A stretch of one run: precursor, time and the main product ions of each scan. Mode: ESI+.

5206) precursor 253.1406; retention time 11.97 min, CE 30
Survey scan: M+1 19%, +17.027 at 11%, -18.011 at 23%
Dominant, >70%: 213.1021. Minor, 10-30%: 253.1407.

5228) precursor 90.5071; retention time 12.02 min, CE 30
Dominant, >70%: 72.0814. Trace, <10%: 70.0658,73.0847.

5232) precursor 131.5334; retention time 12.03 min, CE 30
Dominant, >70%: 97.0098,86.0969. Major, 30-70%: 88.0046. Minor, 10-30%: 98.0075,87.0044,106.0150,89.0023,115.9641,111.0203. Trace, <10%: 96.0097,85.0481.

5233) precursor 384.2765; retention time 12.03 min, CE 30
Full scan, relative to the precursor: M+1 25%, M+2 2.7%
Dominant, >70%: 285.1596. Minor, 10-30%: 353.2582,255.1489. Trace, <10%: 286.1628,384.2768.

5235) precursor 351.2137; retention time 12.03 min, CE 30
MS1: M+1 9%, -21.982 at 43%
Dominant, >70%: 351.2138. Trace, <10%: 219.1741,258.2692,295.7321,86.0965,74.0970,66.0531,62.0732.

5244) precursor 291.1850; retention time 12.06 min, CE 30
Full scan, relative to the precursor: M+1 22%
Dominant, >70%: 291.1853. Trace, <10%: 248.1298.

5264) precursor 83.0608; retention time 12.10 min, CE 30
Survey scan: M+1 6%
Dominant, >70%: 56.0502. Minor, 10-30%: 83.0608. Trace, <10%: 55.0549,59.0498,70.0655.

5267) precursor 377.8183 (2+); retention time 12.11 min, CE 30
Dominant, >70%: 234.1775. Major, 30-70%: 302.1960. Minor, 10-30%: 84.0812,234.6790,102.0916,123.1168,284.1859. Trace, <10%: 424.3060,166.1588,288.2893.

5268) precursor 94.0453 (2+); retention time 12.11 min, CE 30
Dominant, >70%: 71.0297. Major, 30-70%: 80.0348,82.5375,91.0546. Minor, 10-30%: 54.0346,53.0394,71.5302,67.0549,105.0447. Trace, <10%: 91.5427,53.9982,59.5218,80.5356,94.0454.

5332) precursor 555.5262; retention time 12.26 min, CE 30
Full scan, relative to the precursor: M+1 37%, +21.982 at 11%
Dominant, >70%: 282.2598. Minor, 10-30%: 281.2634,256.2633. Trace, <10%: 283.2630,555.5270.

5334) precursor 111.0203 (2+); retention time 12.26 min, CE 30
Dominant, >70%: 87.0045,97.0099. Major, 30-70%: 88.0046,96.0097,69.0705,113.9638. Minor, 10-30%: 88.5034,131.9743,98.5123,98.0075,106.0152,115.9643,55.0550. Trace, <10%: 133.9744.

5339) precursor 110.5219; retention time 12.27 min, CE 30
Dominant, >70%: 87.0045. Major, 30-70%: 97.0098,96.0097. Minor, 10-30%: 88.0047,69.0705,106.0150. Trace, <10%: 55.0550,68.0501.

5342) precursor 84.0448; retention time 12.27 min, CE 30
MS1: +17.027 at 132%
Dominant, >70%: 84.0449. Minor, 10-30%: 56.0503.

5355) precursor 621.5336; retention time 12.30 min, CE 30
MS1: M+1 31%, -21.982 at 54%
Dominant, >70%: 621.5352. Trace, <10%: 69.0606,69.0563,184.0737.

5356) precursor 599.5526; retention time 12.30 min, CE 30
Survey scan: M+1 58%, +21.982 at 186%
Dominant, >70%: 282.2598. Minor, 10-30%: 326.2859,281.2634. Trace, <10%: 300.2894,283.2630.

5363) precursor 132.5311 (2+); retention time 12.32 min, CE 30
Dominant, >70%: 97.0099,86.0969,98.0075. Major, 30-70%: 88.0046,99.5125,100.5102,89.0023. Minor, 10-30%: 108.5177,109.5154,106.0150,107.0128,115.9643,111.0204. Trace, <10%: 112.0180.

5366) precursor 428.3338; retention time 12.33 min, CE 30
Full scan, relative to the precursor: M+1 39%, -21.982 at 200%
Dominant, >70%: 428.3345. Trace, <10%: 329.1872.

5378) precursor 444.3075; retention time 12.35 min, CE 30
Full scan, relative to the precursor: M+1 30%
Dominant, >70%: 444.3063. Trace, <10%: 276.9680,259.7632,57.0707,189.8830,79.0421,77.9832.

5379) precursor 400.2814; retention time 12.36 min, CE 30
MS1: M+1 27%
Dominant, >70%: 400.2775. Major, 30-70%: 71.0863,184.0738. Minor, 10-30%: 301.1554,356.2455,85.1018,185.8683,181.0238,128.0836.

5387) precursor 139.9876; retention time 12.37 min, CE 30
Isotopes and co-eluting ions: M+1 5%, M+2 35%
Dominant, >70%: 100.0760. Minor, 10-30%: 116.9720,98.9844.

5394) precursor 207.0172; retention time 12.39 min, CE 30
Dominant, >70%: 120.0809. Major, 30-70%: 150.0266,115.9642,133.9746,151.0325,166.0861. Minor, 10-30%: 149.0233,57.0706,58.0740,184.0014,156.9904,84.9602. Trace, <10%: 167.0562,143.9965.

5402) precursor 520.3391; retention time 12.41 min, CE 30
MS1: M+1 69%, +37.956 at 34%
Dominant, >70%: 184.0733. Major, 30-70%: 104.1073. Minor, 10-30%: 86.0969.

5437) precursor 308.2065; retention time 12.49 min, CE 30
Dominant, >70%: 129.0730. Major, 30-70%: 171.1198. Minor, 10-30%: 133.1046,85.0287,91.0579,211.1229,143.0886,121.0285,71.0500,102.0740,56.0504. Trace, <10%: 135.0841,156.1201,176.1107.

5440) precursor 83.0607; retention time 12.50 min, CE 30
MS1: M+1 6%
Dominant, >70%: 56.0503. Minor, 10-30%: 83.0608. Trace, <10%: 74.0972,55.0549.

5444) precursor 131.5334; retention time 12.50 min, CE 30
Dominant, >70%: 97.0098. Major, 30-70%: 88.0046,86.0968. Minor, 10-30%: 98.0075,106.0150,87.0044,89.0023,115.9642. Trace, <10%: 111.0203,85.0481,78.9992.

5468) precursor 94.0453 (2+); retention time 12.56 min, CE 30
Dominant, >70%: 71.0297. Major, 30-70%: 80.0349,91.0546,82.5376. Minor, 10-30%: 54.0346,53.0394,67.0549,53.9982,105.0449,68.5269,71.5304,59.5218. Trace, <10%: 80.5356,72.0285.

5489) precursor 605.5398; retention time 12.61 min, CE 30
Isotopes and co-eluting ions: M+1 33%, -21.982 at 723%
Dominant, >70%: 605.5405. Trace, <10%: 67.2833,184.0735,67.2791,92.6754.

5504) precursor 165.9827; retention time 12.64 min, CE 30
Dominant, >70%: 120.0809. Minor, 10-30%: 142.9668. Trace, <10%: 165.9828.

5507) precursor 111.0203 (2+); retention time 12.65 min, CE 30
Dominant, >70%: 87.0044,97.0098. Major, 30-70%: 88.0046,88.5035. Minor, 10-30%: 96.0097,113.9638,69.0705,98.0076,131.9742,115.9642,106.0149,98.5122,133.9748,87.5059.

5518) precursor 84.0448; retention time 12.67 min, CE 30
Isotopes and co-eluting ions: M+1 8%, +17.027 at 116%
Dominant, >70%: 84.0449. Minor, 10-30%: 56.0502.

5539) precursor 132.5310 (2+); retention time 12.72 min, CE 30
Dominant, >70%: 97.0099,98.0075,86.0969. Major, 30-70%: 88.0046,99.5125,100.5102,89.0023,108.5177. Minor, 10-30%: 109.5154,106.0150,107.0127,115.9643,117.9596. Trace, <10%: 111.0203.

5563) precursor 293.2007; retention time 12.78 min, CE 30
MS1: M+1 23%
Dominant, >70%: 293.2009. Trace, <10%: 221.1066.

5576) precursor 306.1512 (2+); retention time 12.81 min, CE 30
Dominant, >70%: 92.6771. Major, 30-70%: 92.6705. Minor, 10-30%: 356.5603,148.9251,257.2673,284.2936,292.1096,273.6809,287.9973,112.1567,214.7533,257.1744,95.2091,94.0917.

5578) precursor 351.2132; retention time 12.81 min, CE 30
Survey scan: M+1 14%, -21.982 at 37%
Dominant, >70%: 351.2134. Trace, <10%: 278.2483,60.0815,95.0857,69.0705,314.3060,278.1726,97.1016,268.9142,184.0736,120.0633,67.0551,74.0967,155.0001.

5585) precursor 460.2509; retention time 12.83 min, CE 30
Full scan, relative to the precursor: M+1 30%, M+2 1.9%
Dominant, >70%: 283.1690. Major, 30-70%: 339.2314. Minor, 10-30%: 284.1723. Trace, <10%: 340.2350.

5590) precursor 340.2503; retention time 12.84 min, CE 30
Dominant, >70%: 241.1332. Major, 30-70%: 228.1254. Minor, 10-30%: 296.2244,211.1227,309.2321. Trace, <10%: 242.1366,197.1071,229.1332,340.2477.

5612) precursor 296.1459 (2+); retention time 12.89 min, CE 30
Dominant, >70%: 256.2630,195.1377. Major, 30-70%: 183.0915,197.1071,71.0862,57.0706. Minor, 10-30%: 95.0859,184.0983,81.0703,256.0029,330.0393,255.1582,109.1014,85.1015.

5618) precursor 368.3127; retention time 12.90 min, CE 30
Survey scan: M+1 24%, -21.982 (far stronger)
Dominant, >70%: 368.3131. Trace, <10%: 368.2156,368.4084.

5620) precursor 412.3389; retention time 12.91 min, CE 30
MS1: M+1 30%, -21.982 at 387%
Dominant, >70%: 412.3394. Trace, <10%: 412.2253,412.4532,412.4308.

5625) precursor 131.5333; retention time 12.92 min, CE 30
Dominant, >70%: 97.0098. Major, 30-70%: 88.0046,86.0968. Minor, 10-30%: 98.0074,106.0149,115.9641,89.0022,87.0044. Trace, <10%: 111.0203,116.9721,78.9993,107.0126.

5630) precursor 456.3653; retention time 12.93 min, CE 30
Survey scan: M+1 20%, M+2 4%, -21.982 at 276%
Dominant, >70%: 456.3654. Trace, <10%: 50.7080,50.7053,184.0732.

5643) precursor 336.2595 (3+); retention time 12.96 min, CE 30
Dominant, >70%: 102.0915,123.1169. Major, 30-70%: 340.3205,202.1072,283.2628,81.0703,302.1960,193.1383. Minor, 10-30%: 319.2990,312.2525,95.0858,341.3236,109.1015,345.2374.

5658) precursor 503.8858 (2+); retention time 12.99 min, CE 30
Dominant, >70%: 102.0916,340.3204. Major, 30-70%: 123.1168. Minor, 10-30%: 202.1071,104.1074,283.2640,81.0704,585.3727,445.2693,341.3240,184.0725,284.1846,823.6035. Trace, <10%: 86.0969.

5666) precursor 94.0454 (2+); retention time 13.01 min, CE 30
Dominant, >70%: 71.0297,54.0346. Major, 30-70%: 91.0546,80.0348,82.5375,67.0548. Minor, 10-30%: 53.0394,53.9983,105.0449,91.5426. Trace, <10%: 59.5217,71.5304,55.0549,78.0374.

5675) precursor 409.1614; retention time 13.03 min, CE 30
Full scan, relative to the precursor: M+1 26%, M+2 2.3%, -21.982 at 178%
Dominant, >70%: 409.1619. Trace, <10%: 289.1046,184.0732,210.1847,350.2681.

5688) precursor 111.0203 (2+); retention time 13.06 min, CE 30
Dominant, >70%: 97.0098,87.0044. Major, 30-70%: 88.0046,88.5035,69.0705,96.0096. Minor, 10-30%: 113.9637,106.0151,115.9641,131.9742,98.0076,97.5083,133.9744,89.0021.

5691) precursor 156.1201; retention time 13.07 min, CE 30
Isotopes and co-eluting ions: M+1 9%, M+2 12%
Dominant, >70%: 105.0732. Major, 30-70%: 133.1042. Minor, 10-30%: 115.9642,133.9746. Trace, <10%: 128.0890,116.0708,77.0422,74.9380,123.0836,93.0369.

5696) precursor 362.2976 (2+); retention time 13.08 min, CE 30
Dominant, >70%: 340.3204,312.2529,283.2628,202.1074. Major, 30-70%: 123.1169,312.7545,57.0706,85.0652,184.1331,228.2319. Minor, 10-30%: 583.4689,140.1431,302.1960,341.2433.

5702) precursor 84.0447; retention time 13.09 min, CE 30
Dominant, >70%: 84.0448. Minor, 10-30%: 56.0502.

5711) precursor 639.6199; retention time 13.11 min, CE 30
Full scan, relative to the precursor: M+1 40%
Dominant, >70%: 324.3064. Minor, 10-30%: 184.0729,323.3086. Trace, <10%: 325.3112,298.3092,114.0722,57.0707.

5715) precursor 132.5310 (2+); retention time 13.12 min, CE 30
Dominant, >70%: 97.0098,98.0075. Major, 30-70%: 88.0046,86.0968,99.5125,89.0023,100.5102. Minor, 10-30%: 108.5176,109.5154,115.9642,106.0149,107.0126,117.9596. Trace, <10%: 135.9699.

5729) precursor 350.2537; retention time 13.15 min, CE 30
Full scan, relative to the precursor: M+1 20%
Dominant, >70%: 171.1199. Major, 30-70%: 133.1043. Minor, 10-30%: 143.0886,135.0836,156.1201. Trace, <10%: 105.0732,172.1223,56.0503,109.0318.

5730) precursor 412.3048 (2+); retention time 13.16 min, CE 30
Dominant, >70%: 202.1073,312.2528,340.3210,283.2632. Major, 30-70%: 123.1170,184.1334. Minor, 10-30%: 312.7549,140.1431,81.0706,341.2433,324.2165,102.0918,341.3229,184.0735.

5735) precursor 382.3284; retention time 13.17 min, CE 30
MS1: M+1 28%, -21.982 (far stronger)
Dominant, >70%: 382.3286. Trace, <10%: 283.1438,109.1012,308.8986,95.0860,57.0705,336.8945,81.0706,60.0815,184.0733,114.0553.

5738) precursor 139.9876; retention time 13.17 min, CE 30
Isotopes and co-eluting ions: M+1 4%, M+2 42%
Dominant, >70%: 100.0760. Major, 30-70%: 116.9720. Trace, <10%: 98.9845,139.9878.

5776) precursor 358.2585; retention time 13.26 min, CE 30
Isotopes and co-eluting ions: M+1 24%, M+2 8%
Dominant, >70%: 199.0452,255.1076. Minor, 10-30%: 239.1127,183.0503,57.0706,223.1177. Trace, <10%: 222.0611,256.1093,200.0454,174.9724,237.0968,215.0398,279.1805,278.1240.

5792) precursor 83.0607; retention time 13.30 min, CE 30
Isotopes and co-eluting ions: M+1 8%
Dominant, >70%: 56.0502. Minor, 10-30%: 83.0609. Trace, <10%: 59.0500,55.0550.

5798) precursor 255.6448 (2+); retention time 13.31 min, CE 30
Dominant, >70%: 190.0007. Major, 30-70%: 57.0706,71.0861. Minor, 10-30%: 95.0858,85.1016,208.0112,191.9961,81.0703,109.1014,175.9850,188.0006,83.0860,159.9903. Trace, <10%: 166.9848.

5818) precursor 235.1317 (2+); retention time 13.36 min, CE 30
Dominant, >70%: 193.1222. Minor, 10-30%: 57.0706,149.0594,194.1263,194.0815,135.0805,188.0002,165.0910,170.9811,177.0908,113.0601,193.0497,104.1074,235.1315.

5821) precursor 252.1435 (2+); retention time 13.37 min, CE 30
Dominant, >70%: 98.9845. Major, 30-70%: 201.0087. Minor, 10-30%: 57.0706,71.0861,95.0858,170.9980,85.1016,81.0704,109.1015. Trace, <10%: 219.0188,159.9822,211.1445,83.0860,116.9947.

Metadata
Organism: Mus musculus
MS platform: Thermo Q Exactive Orbitrap
Material: kidney
Time: day 21 after surgery
Treatment: unilateral ischemia-reperfusion (UIR)
Strain: C57BL/6
Method: positive mode
Study: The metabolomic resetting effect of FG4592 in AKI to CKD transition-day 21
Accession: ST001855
